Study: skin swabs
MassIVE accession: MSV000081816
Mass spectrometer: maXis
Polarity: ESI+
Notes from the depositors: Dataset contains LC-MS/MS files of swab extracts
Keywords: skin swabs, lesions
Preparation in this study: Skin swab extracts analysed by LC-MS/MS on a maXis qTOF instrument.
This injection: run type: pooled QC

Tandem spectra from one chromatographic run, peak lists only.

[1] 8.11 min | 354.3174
80.948:2 97.048:3 99.063:3 99.095:1 101.032:2 113.075:6 114.080:2 122.103:2 129.075:2 131.085:5 140.090:3 143.088:2 156.084:2 170.099:2 204.178:1 235.184:2 258.850:2 265.230:2 270.849:3 287.038:1 295.277:5 296.287:5 307.814:2 313.291:16 313.993:2 314.293:2 315.292:1 320.026:2 331.300:59 331.407:2 332.303:6 335.289:2 336.295:2 352.350:4 352.387:2 354.318:100

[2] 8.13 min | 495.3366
85.107:13 115.110:13 173.148:11 177.112:6 221.137:11 234.190:11 243.173:8 246.130:11 255.151:6 327.292:6 370.673:6 394.219:6 476.915:9 477.240:6 492.824:10 493.355:10 495.341:100

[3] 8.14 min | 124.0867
106.062:2 124.086:100

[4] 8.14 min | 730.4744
113.145:1 117.089:1 133.085:2 135.098:1 166.091:3 175.149:1 177.109:2 221.134:2 228.116:1 260.816:1 267.166:1 297.306:2 329.302:1 340.231:1 380.280:1 413.287:1 488.309:1 573.348:1 620.475:1 656.318:1 683.390:1 714.386:1 719.476:1 727.029:1 727.994:10 728.495:12 728.557:2 730.472:100

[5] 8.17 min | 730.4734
229.122:25 330.941:24 360.764:25 385.368:27 424.190:43 457.321:18 463.971:21 474.793:36 487.476:16 498.387:23 551.297:22 555.471:23 562.455:19 631.272:23 642.361:19 647.054:10 649.459:18 657.027:25 672.212:12 678.892:40 686.432:25 686.951:36 687.445:19 698.448:17 700.994:17 710.875:6 727.987:22 728.518:26 728.562:32 728.913:33 730.471:100

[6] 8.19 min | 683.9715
89.060:17 97.103:12 133.087:27 144.084:12 155.099:12 177.113:26 255.250:12 265.163:14 333.184:19 335.235:11 341.337:11 375.189:11 377.216:22 414.302:17 549.815:15 644.477:15 652.455:12 653.467:13 675.464:20 676.452:12 681.492:15 681.978:35 683.971:100

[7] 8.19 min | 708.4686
99.077:15 111.071:26 161.112:17 177.113:26 215.088:11 255.243:18 256.847:12 287.135:11 289.182:10 292.814:12 333.009:12 347.280:16 378.744:20 415.238:14 421.017:18 425.314:13 437.926:10 451.977:10 457.341:16 489.294:18 491.436:12 499.149:10 499.259:11 579.970:14 661.397:11 664.437:12 665.451:11 671.444:16 673.710:11 686.968:14 688.399:17 703.680:10 705.502:13 706.003:24 706.516:17 708.462:100

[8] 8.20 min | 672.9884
117.091:26 177.112:59 179.133:24 182.871:24 191.020:25 221.140:25 228.123:31 232.130:20 243.153:27 253.284:19 269.010:23 295.077:27 313.258:20 333.185:18 342.361:30 353.215:20 353.791:25 358.284:18 373.145:20 377.210:24 397.178:25 405.253:21 442.294:23 464.260:21 543.379:19 549.320:21 569.312:22 589.639:20 642.413:100 642.920:60 643.923:24 650.386:30 670.462:55 670.953:21 671.387:32

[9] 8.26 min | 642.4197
107.966:8 144.073:10 147.100:7 152.997:7 196.854:6 218.031:7 221.151:10 265.164:11 273.251:7 291.209:7 415.317:6 433.296:8 456.363:6 465.402:5 503.291:8 533.325:8 553.214:5 573.349:7 576.387:13 584.909:7 598.401:9 598.919:7 599.406:6 603.459:7 611.575:9 614.197:8 627.451:6 639.403:7 639.508:6 639.930:11 640.446:12 640.530:6 642.416:100

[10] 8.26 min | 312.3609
80.948:7 99.114:3 224.865:3 228.119:5 310.345:4 312.361:100

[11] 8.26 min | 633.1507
204.992:14 219.084:15 228.120:22 273.072:7 273.217:10 277.206:13 283.854:12 302.060:11 310.766:13 331.217:14 355.071:12 357.071:10 373.098:8 377.235:11 401.254:18 402.983:11 416.267:18 538.868:10 576.872:25 577.383:12 586.209:12 595.381:10 598.408:21 598.889:24 607.372:13 611.301:7 616.371:10 616.861:11 617.361:11 629.486:8 630.174:8 631.308:12 631.464:13 633.146:100

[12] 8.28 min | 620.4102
80.947:15 89.062:15 133.083:20 144.075:15 171.169:14 228.116:14 243.118:10 251.917:12 267.939:21 270.914:9 288.925:13 289.938:22 320.218:15 329.966:12 331.953:10 333.942:18 353.289:11 373.195:10 393.971:16 411.282:10 416.964:12 418.214:12 443.775:10 455.343:11 478.003:12 528.121:13 540.013:14 540.115:17 550.715:12 576.883:9 585.335:9 595.369:15 596.340:10 609.410:19 617.931:26 620.414:100

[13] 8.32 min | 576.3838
133.156:10 177.109:6 217.107:7 228.116:11 233.869:6 245.048:12 257.242:9 267.157:7 271.264:6 298.348:11 303.160:7 304.822:8 313.229:9 341.038:7 403.237:5 450.279:5 470.983:6 509.186:7 514.873:8 532.355:12 533.867:7 566.383:10 574.453:6 574.602:6 576.380:100

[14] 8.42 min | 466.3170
89.055:24 99.118:28 102.064:29 175.904:31 191.048:28 202.095:28 243.150:38 252.979:17 299.326:29 314.803:19 347.881:44 382.798:23 409.198:18 422.974:28 450.196:22 463.394:18 464.411:28 466.313:100

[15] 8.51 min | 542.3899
81.031:15 115.111:100 117.090:39 173.154:72 174.138:11 174.160:17 175.133:17 199.127:13 214.155:26 231.193:34 233.175:17 258.239:16 264.857:16 272.195:10 292.711:15 301.716:10 311.218:14 326.908:11 347.277:27 369.263:13 371.239:19 387.237:14 387.270:13 389.239:11 418.977:13 429.274:13 431.294:11 542.382:12

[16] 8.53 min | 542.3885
81.031:32 115.110:73 117.089:59 118.093:10 173.153:100 174.160:12 181.149:10 214.154:28 231.194:15 232.196:12 233.180:12 242.845:13 243.176:18 272.210:15 273.169:20 289.204:11 289.232:9 307.243:9 311.219:15 313.198:13 331.190:16 347.263:13 349.250:9 369.256:22 371.245:24 372.240:22 387.280:12 427.302:10 429.286:11 430.284:21 445.360:11 446.320:12 482.239:10 487.325:9 503.350:21 540.351:10

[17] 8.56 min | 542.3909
101.094:23 115.070:16 115.109:35 173.152:100 174.158:12 185.133:10 189.149:14 231.195:39 232.200:21 243.168:11 272.192:16 289.236:27 298.344:11 311.219:38 327.222:18 329.221:19 331.201:10 331.228:11 369.258:17 387.259:16 387.291:13 387.378:16 388.269:25 429.277:11 443.294:18 473.406:11 485.347:14 487.311:10 498.339:13 539.382:12 539.618:15

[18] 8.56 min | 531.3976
101.095:21 115.076:29 115.110:100 116.077:18 117.094:71 153.137:30 159.136:26 173.155:49 174.148:31 175.135:83 176.136:22 227.881:28 233.170:52 291.214:29 300.807:14 309.230:15 338.003:23 367.277:16 368.264:11 407.308:23 425.870:15 456.345:15 473.315:19 492.913:14 494.162:31 523.396:21 528.537:14 529.405:31 531.402:38

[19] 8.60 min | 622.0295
115.074:6 175.129:5 216.164:5 224.915:4 227.926:4 228.118:5 228.913:4 232.918:5 243.151:4 254.825:4 267.944:5 285.956:5 287.943:9 289.198:5 309.955:4 310.009:4 322.741:10 331.942:5 352.155:6 356.951:7 382.072:5 430.004:4 451.338:5 456.209:5 475.998:7 477.990:10 507.148:4 540.004:6 544.341:5 558.029:4 559.004:4 562.365:8 562.393:7 568.176:5 620.424:5 622.030:100

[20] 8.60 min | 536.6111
89.056:3 100.120:3 101.067:2 133.086:6 203.027:3 209.022:2 214.090:3 214.991:1 249.177:2 281.292:2 282.279:7 284.328:3 285.329:2 295.052:4 298.340:2 299.304:2 310.341:2 312.139:2 332.830:1 351.266:2 368.983:2 369.036:2 371.106:1 372.102:2 421.248:2 457.342:2 477.294:2 477.402:4 491.348:1 495.348:2 512.836:3 521.493:2 533.444:2 534.185:1 534.601:7 536.613:100

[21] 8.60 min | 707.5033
125.024:5 177.125:4 178.104:5 226.816:1 228.121:4 256.112:4 281.185:5 284.195:4 291.230:2 299.179:5 332.749:4 356.074:4 373.107:4 385.198:5 399.735:4 412.999:1 424.317:1 438.112:1 444.835:3 469.659:4 538.177:2 554.975:2 587.212:4 588.551:1 622.391:3 631.862:5 663.946:4 664.001:4 705.497:11 707.504:100

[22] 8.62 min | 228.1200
100.956:16 143.056:17 200.976:12 228.116:100

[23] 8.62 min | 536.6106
138.913:3 140.008:1 161.115:3 225.129:3 228.120:6 244.846:2 265.084:5 270.307:5 272.797:2 282.281:3 283.284:2 284.334:6 291.106:4 298.350:8 313.371:3 363.792:1 365.158:2 404.807:1 449.823:2 453.789:1 471.763:2 473.727:2 475.301:2 494.375:2 534.598:14 536.613:100

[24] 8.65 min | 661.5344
97.067:10 191.113:14 228.121:15 233.132:11 258.814:10 262.251:2 313.219:11 327.190:3 349.256:8 381.325:11 384.330:9 399.933:8 439.375:17 453.793:6 461.347:13 467.409:13 478.958:9 489.382:9 495.432:2 573.364:13 613.273:10 621.335:15 658.797:14 659.507:20 659.936:8 661.537:100

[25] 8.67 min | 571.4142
81.057:26 99.081:25 101.095:42 115.111:100 116.122:26 117.091:71 118.097:24 159.139:26 173.153:85 185.136:24 214.153:77 228.120:68 231.194:60 232.199:28 233.176:44 243.175:68 251.192:35 268.262:36 272.699:23 333.014:27 339.180:24 347.263:32 348.283:41 369.258:79 371.244:28 406.296:28 419.269:28 427.306:23 443.285:37 446.322:35 472.258:26 485.357:26 502.341:28 503.351:41 543.354:28 561.400:26

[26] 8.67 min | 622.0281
205.125:7 227.921:7 228.125:30 229.929:7 245.934:8 269.066:10 269.998:6 289.152:7 289.941:10 290.928:14 291.950:6 292.935:10 313.935:7 314.138:6 329.954:7 331.043:6 337.125:11 338.343:11 350.948:7 351.949:6 354.023:7 365.097:7 393.967:11 413.000:7 415.967:6 433.974:9 444.980:6 453.954:7 473.040:7 540.002:18 558.020:7 577.355:6 617.793:6 619.449:9 619.513:7 622.033:100

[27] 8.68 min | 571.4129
81.030:25 101.097:15 115.110:93 117.089:23 118.093:27 159.132:27 173.154:100 175.133:13 193.145:13 197.120:13 198.862:16 214.157:28 218.828:12 229.141:16 231.195:43 232.197:13 243.184:14 255.153:16 272.197:27 272.698:19 280.261:11 289.239:15 330.225:15 347.279:45 356.783:12 369.257:28 371.235:27 372.237:13 387.297:11 427.302:12 483.361:14 503.371:15 504.363:14 561.399:13 569.426:13 571.413:15

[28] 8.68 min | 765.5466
99.080:2 115.109:2 117.100:2 173.153:9 175.131:3 184.106:2 223.125:1 228.112:2 233.168:1 250.255:2 255.152:2 257.228:3 271.147:2 328.116:2 385.240:1 392.195:2 468.036:2 525.369:2 539.396:3 546.359:2 553.339:1 582.406:2 679.429:2 680.429:2 683.504:1 707.156:2 708.163:1 746.770:2 756.561:2 761.567:2 761.804:1 762.558:4 763.425:4 763.521:3 763.566:2 765.549:100

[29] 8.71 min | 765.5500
115.111:3 117.085:1 165.925:2 173.155:4 174.181:1 174.948:1 228.117:2 231.194:1 254.143:1 262.210:1 271.151:2 272.142:1 291.217:1 349.253:1 387.239:1 422.690:1 463.379:1 467.396:1 487.318:1 503.311:2 504.318:1 545.196:1 550.643:1 556.360:1 559.508:1 679.403:1 679.444:1 693.456:1 707.165:2 725.282:1 741.471:1 761.568:2 762.556:3 763.270:1 763.534:3 765.545:100

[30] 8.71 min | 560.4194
99.077:6 101.098:8 115.076:11 115.113:57 116.112:6 117.090:100 119.099:13 160.159:8 173.108:9 173.152:48 173.181:4 174.159:13 175.133:76 193.147:7 204.156:10 215.164:6 228.121:9 231.190:11 233.179:71 234.222:6 251.179:5 291.220:14 292.214:7 293.171:4 347.233:5 349.249:11 391.023:7 406.283:6 407.288:13 408.313:4 464.077:5 465.348:6 524.400:5 540.537:4 557.231:8 558.458:5

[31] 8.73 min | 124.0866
107.085:1 124.086:100

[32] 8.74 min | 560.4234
80.944:9 102.103:9 115.072:17 115.111:30 115.141:7 116.079:11 117.094:51 119.097:10 122.936:10 173.153:100 174.159:14 175.131:39 176.133:43 190.106:10 203.167:10 209.118:8 228.115:9 229.900:13 231.159:8 233.173:73 234.177:11 235.126:12 278.814:8 291.221:18 299.259:8 349.261:11 355.738:15 367.271:7 392.185:9 426.314:8 442.271:8 532.345:8 541.381:8 552.635:9 558.427:7 560.420:10

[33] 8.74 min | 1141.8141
166.917:2 173.141:3 226.104:2 228.119:2 389.332:2 477.324:2 506.793:2 527.187:2 593.903:3 619.286:1 661.462:1 686.753:2 779.591:2 804.576:1 833.585:3 845.335:1 850.908:2 851.036:1 851.099:1 856.932:2 953.488:1 970.672:2 983.649:1 1123.040:1 1126.285:1 1137.919:2 1138.876:2 1139.786:2 1141.814:100

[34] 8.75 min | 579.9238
115.110:24 168.104:20 173.158:57 173.199:18 228.113:15 231.190:17 255.153:17 256.108:15 272.200:14 276.044:15 290.229:15 298.357:30 310.034:14 313.185:15 340.240:17 347.283:23 494.972:18 502.857:18 522.599:100 539.406:15 545.356:19 562.385:13 571.403:18 577.452:29 579.925:27

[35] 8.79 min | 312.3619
151.128:12 197.078:7 228.109:2 310.290:5 310.342:15 312.360:100

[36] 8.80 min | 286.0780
113.097:7 155.086:6 190.847:9 201.025:4 228.120:100 230.040:2 241.260:8 242.245:5 245.126:12 262.076:7 284.174:6 284.292:4 286.080:5

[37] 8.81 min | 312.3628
85.104:3 115.072:10 228.115:14 229.119:6 256.104:7 312.364:100

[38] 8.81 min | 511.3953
123.052:7 175.135:18 181.153:9 213.177:17 226.214:14 228.117:53 230.917:4 299.117:3 342.948:7 386.237:11 398.075:4 449.374:11 451.790:8 457.353:19 464.996:13 469.392:6 497.185:13 508.574:27 509.391:11 509.579:37 511.396:100

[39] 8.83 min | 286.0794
80.948:16 183.175:4 200.973:11 227.102:13 228.119:100 228.179:11 229.132:18 243.881:10 269.148:19 284.295:38

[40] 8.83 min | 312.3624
135.114:4 149.130:7 175.110:6 178.116:6 185.128:7 201.164:8 208.167:5 247.239:7 251.244:8 268.299:4 310.310:11 312.361:100
